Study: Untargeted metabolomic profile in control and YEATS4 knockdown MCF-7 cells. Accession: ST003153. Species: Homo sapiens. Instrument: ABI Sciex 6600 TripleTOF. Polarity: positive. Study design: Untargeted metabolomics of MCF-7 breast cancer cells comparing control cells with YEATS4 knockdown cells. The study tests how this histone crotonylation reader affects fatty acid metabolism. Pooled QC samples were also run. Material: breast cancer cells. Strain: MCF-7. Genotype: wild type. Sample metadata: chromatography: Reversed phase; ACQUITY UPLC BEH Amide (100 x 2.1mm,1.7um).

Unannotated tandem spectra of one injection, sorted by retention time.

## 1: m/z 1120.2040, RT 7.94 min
184.083:311
204.098:311
282.155:311
547.290:156
549.887:156
550.982:311
557.546:311
559.479:156
560.520:156
561.189:156
600.187:311
613.189:778
1024.173:311
1054.031:311
1082.385:311
1089.318:311
1089.577:311
1120.207:1000

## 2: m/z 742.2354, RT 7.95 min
44.053:46
101.075:46
175.072:46
231.055:46
311.147:69
355.093:218
359.985:46
414.660:46
429.223:46
443.535:46
484.138:283
538.166:138
595.171:115
613.189:658
667.201:69
706.217:69
724.234:148
742.238:1000

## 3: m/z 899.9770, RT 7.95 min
86.099:93
249.956:93
355.088:93
403.783:93
497.049:47
498.178:47
502.371:47
503.730:47
512.915:93
613.185:140
711.410:93
724.216:93
742.250:187
802.886:93
805.229:93
889.163:93
897.210:93
899.974:1000

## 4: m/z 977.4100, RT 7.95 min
168.076:68
184.081:68
340.973:34
352.904:34
354.143:34
355.144:68
366.150:68
405.686:68
414.176:169
450.198:101
528.206:230
568.712:68
636.181:68
815.371:68
948.527:68
959.400:68
974.464:68
977.419:1000

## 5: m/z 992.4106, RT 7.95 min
184.087:74
204.092:49
266.749:49
392.691:49
416.015:49
429.162:74
463.266:49
465.204:74
528.210:123
535.151:49
614.167:49
655.693:49
706.486:49
786.453:49
830.347:98
888.815:74
977.397:123
992.419:1000

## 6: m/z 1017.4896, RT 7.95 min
184.079:1000
204.090:500
219.986:250
269.702:250
303.109:500
307.844:500
351.066:500
361.066:500
487.784:500
545.953:500
588.808:500
613.175:1000
614.181:500
901.079:500
920.013:500
992.397:750
992.525:500
992.848:500

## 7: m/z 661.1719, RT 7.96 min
51.993:333
70.071:333
72.078:333
74.062:333
169.097:333
179.057:667
206.070:333
233.065:333
237.209:333
255.023:333
273.800:333
276.102:333
287.792:333
294.750:333
308.110:1000
316.142:333
322.087:333
532.125:667

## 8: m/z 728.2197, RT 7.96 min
86.091:154
115.041:154
135.110:154
136.069:154
184.087:154
185.166:154
186.087:154
206.224:154
222.859:154
229.127:154
259.119:154
260.113:154
265.101:154
288.073:154
421.129:309
599.175:463
653.197:309
728.222:1000

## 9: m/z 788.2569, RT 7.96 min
70.069:667
121.963:667
183.856:333
184.085:333
204.096:1000
222.111:667
243.036:1000
269.111:333
298.147:667
301.049:333
327.057:667
384.163:667
405.083:667
423.009:667
539.147:667
674.857:667
690.100:667
728.233:1000

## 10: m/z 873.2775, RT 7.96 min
184.070:42
197.949:42
227.026:42
231.018:42
241.084:42
243.028:42
254.159:42
404.661:42
412.770:42
586.130:85
611.171:85
744.253:85
754.239:85
788.744:85
798.241:169
829.294:85
855.258:127
873.267:1000

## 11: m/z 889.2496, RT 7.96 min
316.130:681
387.168:1000

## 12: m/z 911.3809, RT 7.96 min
888.847:94
889.162:1000
889.493:586
889.832:125

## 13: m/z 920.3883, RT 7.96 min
184.081:137
204.094:69
264.739:69
278.811:69
283.095:69
310.164:69
325.943:69
330.316:69
366.144:137
375.165:137
393.192:206
528.206:206
652.357:137
709.046:137
737.734:137
758.308:206
911.490:137
920.375:1000

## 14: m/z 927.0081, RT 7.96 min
184.079:324
652.027:243
652.353:405
675.726:243
676.033:243
708.728:645
709.061:541
732.076:405
737.760:405
738.077:405
755.420:840
755.753:867
756.081:324
785.093:738
785.440:765
785.775:1000
827.789:405
927.012:324

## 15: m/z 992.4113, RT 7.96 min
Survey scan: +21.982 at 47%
132.012:500
169.961:500
204.088:500
366.147:750
370.138:500
411.170:500
429.199:500
447.182:500
465.185:500
528.219:1000
652.041:500
652.368:750
676.033:1000
755.440:750
785.436:1000
927.128:750
927.260:1000
972.332:750

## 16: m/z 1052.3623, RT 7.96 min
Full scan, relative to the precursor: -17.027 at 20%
180.095:1000
184.081:40
556.325:40
798.487:40
834.478:40
856.199:80
873.292:393
927.517:40
960.845:40
992.440:80
992.745:60
994.486:40
1052.361:729

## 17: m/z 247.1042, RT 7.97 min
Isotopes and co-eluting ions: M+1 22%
112.043:52
136.065:1000
148.065:137
190.086:52

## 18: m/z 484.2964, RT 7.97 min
58.064:39
76.020:39
86.096:39
111.955:39
121.845:39
128.107:39
130.056:39
131.050:39
136.064:195
143.034:39
148.059:39
177.039:117
209.012:78
231.046:156
235.036:117
351.245:78
355.088:156
484.301:1000

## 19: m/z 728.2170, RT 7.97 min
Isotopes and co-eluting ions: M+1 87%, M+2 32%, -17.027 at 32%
70.065:178
116.079:89
130.053:89
138.056:89
156.053:89
159.071:89
184.070:89
186.043:89
220.224:89
245.092:89
270.115:89
285.311:89
409.103:178
484.292:178
599.178:266
625.183:178
653.179:178
728.218:1000

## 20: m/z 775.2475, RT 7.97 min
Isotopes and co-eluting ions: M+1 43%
218.182:250
237.094:250
238.080:250
240.120:250
259.076:250
263.041:250
274.128:500
277.133:250
285.137:250
306.083:250
318.127:250
338.160:250
348.083:250
484.128:750
550.150:750
646.205:750
728.218:500
757.229:1000

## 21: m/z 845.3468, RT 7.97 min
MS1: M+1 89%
180.093:1000

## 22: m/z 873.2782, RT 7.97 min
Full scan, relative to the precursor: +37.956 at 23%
98.071:37
180.091:105
184.085:37
269.937:18
277.334:18
284.938:18
334.112:37
613.195:37
723.217:37
732.247:37
744.233:92
786.232:37
798.229:134
845.324:37
845.430:37
855.225:92
856.240:37
873.271:1000

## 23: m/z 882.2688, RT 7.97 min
70.068:124
86.100:124
184.081:124
226.127:124
285.126:124
457.855:124
461.081:124
517.297:124
550.147:311
613.185:186
680.183:249
699.420:311
738.215:249
755.231:1000
838.286:249
873.271:485
873.553:376
873.799:249

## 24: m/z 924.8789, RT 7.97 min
104.053:19
146.067:28
184.081:19
217.092:9
350.358:19
379.998:19
458.378:19
535.092:19
613.178:19
798.725:19
882.190:19
882.352:28
882.511:28
909.369:19
910.544:19
917.473:28
922.222:28
924.874:1000

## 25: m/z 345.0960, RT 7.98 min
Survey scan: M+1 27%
60.082:96
61.037:96
81.044:192
122.077:1000
124.037:96
126.041:288
136.065:192
141.930:96
175.994:96
220.219:96
246.098:96
252.783:96
253.136:96
279.198:96
283.999:96
310.681:96
326.100:96
328.092:96

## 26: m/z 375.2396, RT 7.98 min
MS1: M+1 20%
58.068:53
60.081:74
84.086:26
100.078:525
110.064:26
117.106:275
127.091:99
129.107:32
152.074:39
169.105:246
187.110:75
195.118:26
228.182:238
246.188:88
257.121:26
298.150:52
316.165:56
375.241:1000

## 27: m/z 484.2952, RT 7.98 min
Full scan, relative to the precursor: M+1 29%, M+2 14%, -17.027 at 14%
84.084:64
100.079:239
102.057:64
117.104:96
127.097:32
169.105:96
177.039:64
209.012:64
211.024:96
231.050:128
235.026:96
334.063:64
351.253:96
355.098:128
375.235:633
378.739:64
409.106:64
484.298:1000

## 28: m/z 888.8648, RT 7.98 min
70.064:283
202.765:141
225.122:141
235.030:141
235.929:141
245.080:141
283.940:141
288.147:141
299.182:141
308.098:141
355.085:283
387.163:283
484.304:1000
486.239:283
713.131:566
874.156:283
886.076:424
886.389:283

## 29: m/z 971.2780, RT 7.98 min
675.707:118
676.054:118
676.380:95
708.731:307
709.057:240
709.398:118
732.065:118
738.077:207
755.420:118
755.760:300
785.105:535
785.432:147
785.767:180
804.443:118
827.805:118
888.814:649
889.153:1000
966.748:118

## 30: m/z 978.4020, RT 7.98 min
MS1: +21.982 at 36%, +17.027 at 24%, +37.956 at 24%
204.098:74
415.180:74
451.179:111
528.212:149
546.208:74
654.264:74
708.728:74
709.079:74
732.403:74
755.424:74
755.749:111
785.113:149
785.432:74
971.420:186
971.560:149
971.692:111
971.793:111
978.393:1000
